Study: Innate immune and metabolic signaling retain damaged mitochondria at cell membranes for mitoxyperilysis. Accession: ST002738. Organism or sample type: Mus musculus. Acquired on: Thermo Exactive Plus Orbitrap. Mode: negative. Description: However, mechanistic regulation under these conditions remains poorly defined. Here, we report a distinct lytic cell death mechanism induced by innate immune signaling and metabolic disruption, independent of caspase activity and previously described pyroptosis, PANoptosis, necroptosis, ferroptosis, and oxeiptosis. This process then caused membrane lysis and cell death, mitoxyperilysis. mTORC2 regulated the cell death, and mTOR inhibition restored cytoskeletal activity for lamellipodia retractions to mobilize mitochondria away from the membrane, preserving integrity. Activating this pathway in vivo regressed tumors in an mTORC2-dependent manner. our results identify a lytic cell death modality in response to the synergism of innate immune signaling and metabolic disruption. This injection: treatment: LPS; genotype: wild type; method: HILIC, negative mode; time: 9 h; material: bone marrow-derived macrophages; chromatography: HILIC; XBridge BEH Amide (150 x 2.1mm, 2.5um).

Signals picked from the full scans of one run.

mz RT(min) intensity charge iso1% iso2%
174.9778 9.82 4.2e4 - - -
285.1259 9.82 3.9e4 - - -
481.2569 9.86 6.6e5 1 24 -
722.5153 9.86 1.4e5 - - -
255.1135 9.86 1.1e5 - - -
514.2841 9.86 6.7e4 - - -
335.0870 9.86 5.7e4 - - -
165.0192 9.86 4.3e4 - - -
732.4843 9.90 9.1e5 1 45 -
134.0472 9.90 2.0e5 - - -
158.0821 9.90 2.0e5 - - -
774.5326 9.90 1.6e5 1 41 -
353.1174 9.90 1.3e5 - - -
820.5660 9.90 8.4e4 - - -
356.1034 9.90 8.1e4 - - -
296.0822 9.90 7.3e4 - - -
389.0942 9.90 5.9e4 - - -
720.4847 9.90 5.8e4 - - -
256.1011 9.90 5.4e4 - - -
704.4533 9.90 5.3e4 - - -
125.9290 9.90 4.1e4 - - -
173.0818 9.94 2.9e5 - - -
794.5504 9.94 2.8e5 1 66 32
176.0385 9.94 2.7e5 - - -
734.5017 9.94 2.5e5 1 44 -
706.4690 9.94 2.3e5 1 44 -
784.5170 9.94 1.8e5 - - -
746.4997 9.94 1.2e5 - - -
144.0454 9.94 9.7e4 - - -
148.0438 9.94 9.2e4 - - -
265.0745 9.94 8.9e4 - - -
698.5158 9.94 8.8e4 - - -
229.1344 9.94 8.2e4 - - -
818.5943 9.94 7.6e4 - - -
766.5430 9.94 7.1e4 - - -
846.5085 9.94 6.9e4 - - -
804.5428 9.94 6.5e4 - - -
728.5618 9.94 5.6e4 - - -
170.0821 9.94 5.6e4 - - -
295.1185 9.94 5.2e4 - - -
780.5714 9.94 4.2e4 - - -
172.0074 9.98 9.7e5 1 4 -
243.1347 9.98 9.1e5 1 10 4
83.9912 9.98 4.3e5 - - -
135.8947 9.98 4.0e5 1 5 34
270.1166 9.98 3.6e5 - - -
700.5313 9.98 2.7e5 1 47 -
766.5196 9.98 2.2e5 1 51 -
742.5411 9.98 2.0e5 1 44 -
132.9000 9.98 1.8e5 - - -
768.5354 9.98 1.5e5 1 57 34
241.0828 9.98 1.3e5 - - -
142.0508 9.98 1.2e5 - - -
219.0871 9.98 8.7e4 - - -
279.1113 9.98 8.1e4 - - -
672.4985 9.98 7.2e4 - - -
94.0297 9.98 7.1e4 - - -
726.5468 9.98 7.1e4 - - -
112.0405 9.98 6.5e4 - - -
297.0661 9.98 5.8e4 - - -
307.0773 9.98 3.7e4 - - -
169.9917 10.03 2.6e5 - - -
98.0247 10.03 1.5e5 - - -
376.1334 10.03 1.2e5 - - -
744.5576 10.03 1.1e5 1 58 -
381.1487 10.03 8.3e4 - - -
455.2412 10.03 8.1e4 - - -
792.5798 10.03 5.2e4 - - -
149.0278 10.03 5.0e4 - - -
146.9659 10.03 4.0e4 - - -
498.2891 10.06 4.9e5 1 30 -
716.5262 10.06 2.1e5 1 47 -
740.5024 10.06 2.1e5 1 34 -
145.0505 10.06 1.6e5 - - -
114.0560 10.06 8.0e4 - - -
306.0934 10.06 7.4e4 - - -
714.5105 10.06 5.2e4 - - -
342.0779 10.06 4.9e4 - - -
340.0804 10.06 4.5e4 - - -
378.1493 10.06 4.1e4 - - -
356.0938 10.06 3.8e4 - - -
206.0402 10.10 2.3e5 - - -
528.2723 10.10 9.6e4 - - -
649.3004 10.10 8.8e4 1 38 -
185.0818 10.10 8.0e4 - - -
688.4951 10.10 6.6e4 - - -
128.9808 10.10 5.6e4 - - -
271.1199 10.10 4.8e4 - - -
152.9394 10.10 4.8e4 - - -
218.0491 10.10 3.9e4 - - -
740.5581 10.15 1.8e5 - - -
741.5520 10.15 1.2e5 - - -
763.6012 10.15 8.0e4 1 66 -
506.2883 10.15 6.8e4 - - -
215.9991 10.15 5.4e4 - - -
848.6547 10.15 5.3e4 - - -
167.0544 10.15 4.6e4 - - -
89.0243 10.19 9.1e5 1 2 -
357.0715 10.19 8.6e5 1 8 36
123.9020 10.19 4.8e5 - - -
